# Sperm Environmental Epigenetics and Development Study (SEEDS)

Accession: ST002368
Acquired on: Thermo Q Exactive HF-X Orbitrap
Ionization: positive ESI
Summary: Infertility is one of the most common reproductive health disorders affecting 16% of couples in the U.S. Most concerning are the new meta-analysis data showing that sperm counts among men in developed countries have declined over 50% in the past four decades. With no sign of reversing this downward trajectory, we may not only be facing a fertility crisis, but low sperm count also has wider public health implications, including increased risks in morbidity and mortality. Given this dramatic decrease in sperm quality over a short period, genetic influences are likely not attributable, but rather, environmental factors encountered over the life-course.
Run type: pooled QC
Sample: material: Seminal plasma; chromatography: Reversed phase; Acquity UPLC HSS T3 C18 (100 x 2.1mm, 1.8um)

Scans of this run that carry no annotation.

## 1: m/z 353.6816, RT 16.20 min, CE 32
strong (>30%): 88.310 88.321 211.624

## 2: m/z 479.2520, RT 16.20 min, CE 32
strong (>30%): 405.215
medium (5-30%): 148.975 166.985 173.011 189.007 209.083 223.011 313.274 387.205 461.243

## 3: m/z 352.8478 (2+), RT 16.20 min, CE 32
strong (>30%): 50.407 88.310 128.922 138.373 197.265 302.776 520.734

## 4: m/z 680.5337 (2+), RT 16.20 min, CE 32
strong (>30%): 298.310 350.257
medium (5-30%): 102.092 231.141 350.759
weak (<5%): 112.028 223.050 295.199 313.202 387.244

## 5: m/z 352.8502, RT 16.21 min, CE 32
strong (>30%): 197.818 302.787

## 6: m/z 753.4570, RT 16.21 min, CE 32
strong (>30%): 184.951 313.276 423.182
medium (5-30%): 207.885 290.791 405.213 439.918 509.944

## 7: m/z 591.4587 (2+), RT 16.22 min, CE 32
strong (>30%): 426.319 426.821
medium (5-30%): 162.947 180.958 264.272 417.314 505.230
weak (<5%): 184.074 240.029 417.819

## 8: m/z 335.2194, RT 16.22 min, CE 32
strong (>30%): 80.948 91.054 216.874 218.884 288.972 303.144 320.932
medium (5-30%): 112.027 181.947

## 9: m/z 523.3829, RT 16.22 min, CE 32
strong (>30%): 184.073 381.431

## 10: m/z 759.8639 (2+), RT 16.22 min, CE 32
strong (>30%): 598.891 599.891
medium (5-30%): 184.074 405.874 435.923 439.915 453.929 596.898 757.868 920.835

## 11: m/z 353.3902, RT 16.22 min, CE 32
strong (>30%): 76.256 136.430 173.194

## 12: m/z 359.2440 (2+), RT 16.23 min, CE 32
strong (>30%): 80.948 95.085 98.808 102.488 130.636 152.475 302.792 313.196
